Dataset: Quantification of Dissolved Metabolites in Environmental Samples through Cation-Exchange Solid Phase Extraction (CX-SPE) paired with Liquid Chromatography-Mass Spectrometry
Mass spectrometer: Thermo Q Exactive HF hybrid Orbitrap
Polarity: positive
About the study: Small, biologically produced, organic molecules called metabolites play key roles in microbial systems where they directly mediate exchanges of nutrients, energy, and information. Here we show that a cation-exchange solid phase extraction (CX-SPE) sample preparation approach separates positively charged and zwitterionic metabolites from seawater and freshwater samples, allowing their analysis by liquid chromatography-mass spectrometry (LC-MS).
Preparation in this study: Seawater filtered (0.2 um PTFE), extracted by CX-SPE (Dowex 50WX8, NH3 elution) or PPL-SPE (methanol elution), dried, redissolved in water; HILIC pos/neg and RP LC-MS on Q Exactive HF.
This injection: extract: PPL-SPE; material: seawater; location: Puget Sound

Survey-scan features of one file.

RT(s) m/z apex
546 137.107 5.8e4
546 317.171 5.7e4
546 258.134 5.7e4
547 96.056 1.2e5
547 107.061 7.2e4
547 120.081 3.3e4
547 276.144 3.3e4
547 283.129 2.2e4
547 161.092 2.2e4
547 325.139 2.2e4
548 112.062 8.1e4
548 148.112 3.4e4
548 328.139 2.6e4
548 159.030 2.6e4
549 272.143 8.8e4
549 330.154 2.6e4
549 414.176 2.6e4
549 217.089 2.4e4
549 398.180 2.0e4
549 229.072 1.8e4
550 136.021 5.6e4
550 91.042 2.6e4
550 318.938 1.8e4
551 224.128 7.4e4
551 722.016 6.6e4
551 183.996 3.3e4
551 724.012 3.2e4
551 660.064 3.1e4
551 122.060 2.7e4
551 285.182 2.7e4
551 388.160 2.6e4
551 400.160 2.6e4
551 388.196 2.5e4
551 93.034 2.4e4
551 109.101 2.4e4
551 316.139 2.3e4
551 199.097 2.3e4
551 119.086 1.7e4
551 718.022 1.2e5
551 448.051 1.1e5
551 720.019 1.1e5
551 716.024 1.0e5
551 499.057 9.7e4
551 391.053 8.9e4
551 393.050 8.7e4
551 285.047 8.1e4
551 497.060 6.8e4
551 501.054 6.7e4
551 283.050 4.7e4
551 450.047 4.4e4
551 96.922 3.2e4
551 503.051 2.9e4
551 113.046 2.7e4
551 428.191 2.6e4
551 554.056 2.5e4
551 138.906 2.2e4
551 346.150 2.0e4
551 407.050 1.9e4
551 77.039 1.9e4
551 97.065 1.8e4
551 348.165 1.8e4
551 310.310 1.7e4
551 168.065 1.7e4
552 342.044 1.1e5
552 177.044 1.0e5
552 179.041 9.9e4
552 707.075 9.6e4
552 721.054 7.0e4
552 345.002 6.8e4
552 442.059 5.6e4
552 287.044 5.5e4
552 395.047 4.5e4
552 341.009 4.0e4
552 389.056 3.8e4
552 181.038 3.4e4
552 288.289 2.7e4
552 275.277 2.1e4
552 360.165 2.1e4
552 193.002 2.1e4
552 302.305 2.0e4
552 311.123 1.9e4
552 288.144 1.9e4
552 196.080 1.8e4
552 140.986 1.8e4
552 161.096 1.6e4
553 82.945 1.2e5
553 105.045 9.4e4
553 343.006 8.8e4
553 714.027 5.8e4
553 211.296 5.3e4
553 212.898 4.9e4
553 353.134 4.3e4
553 229.199 3.0e4
553 212.323 3.0e4
553 181.999 2.9e4
553 219.047 2.3e4
553 211.865 2.3e4
553 532.720 2.3e4
553 107.071 2.2e4
553 371.092 2.1e4
553 297.108 1.8e4
553 300.144 1.6e4
554 407.952 3.8e4
554 226.108 2.9e4
554 524.215 2.9e4
554 432.238 2.4e4
554 295.129 2.2e4
554 229.072 1.9e4
554 112.039 1.9e4
554 344.134 1.8e4
554 183.101 1.8e4
554 342.155 1.6e4
555 351.991 6.2e4
555 409.949 4.5e4
555 293.039 2.7e4
555 370.186 1.8e4
556 198.149 2.4e4
556 368.600 2.4e4
556 336.180 2.2e4
556 398.578 2.1e4
557 116.071 7.3e4
557 196.097 5.1e4
557 563.079 2.8e4
557 149.060 2.2e4
558 503.123 1.1e5
558 144.102 6.4e4
558 561.081 3.2e4
558 397.580 2.9e4
558 98.097 2.1e4
558 275.103 2.0e4
558 505.221 1.9e4
558 208.170 1.9e4
558 167.154 1.6e4
559 141.051 2.5e4
559 722.508 2.4e4
559 398.125 1.9e4
561 678.996 3.1e4
562 149.082 1.2e5
562 152.082 1.1e5
562 148.087 1.0e5
562 139.087 8.1e4
562 176.092 6.1e4
562 202.108 6.0e4
562 134.071 5.3e4
562 204.124 5.0e4
562 168.077 4.7e4
562 153.102 3.7e4
562 84.081 3.5e4
562 191.129 3.4e4
562 234.134 3.3e4
562 188.093 3.3e4
562 247.130 3.0e4
562 169.097 2.8e4
562 259.129 2.7e4
562 135.066 2.7e4
562 175.108 2.1e4
562 157.134 1.9e4
563 114.066 1.1e5
563 128.082 1.1e5
563 128.118 1.1e5
563 117.066 1.1e5
563 142.097 1.1e5
563 131.081 1.1e5
563 145.097 9.9e4
563 167.093 9.4e4
563 152.118 9.1e4
563 354.099 8.0e4
563 117.102 7.8e4
563 138.066 7.3e4
563 100.051 7.3e4
563 179.093 7.1e4
563 140.118 7.1e4
563 175.098 7.0e4
563 178.109 7.0e4
563 143.081 6.4e4
563 141.102 6.1e4
563 381.109 6.1e4
563 170.129 5.7e4
563 184.108 5.7e4
563 207.124 5.6e4
563 108.056 5.4e4
563 153.077 5.1e4
563 141.066 4.7e4
563 141.113 4.5e4
563 180.113 4.1e4
563 216.124 3.2e4
563 100.040 3.1e4
563 162.102 3.0e4
563 130.134 3.0e4
563 164.118 2.9e4
563 121.029 2.3e4
563 194.128 2.3e4
563 288.155 2.3e4
563 89.108 2.1e4
564 229.118 3.5e4
564 107.049 2.8e4
564 239.149 2.4e4
565 239.089 4.1e4
565 420.120 4.1e4
565 521.216 3.9e4
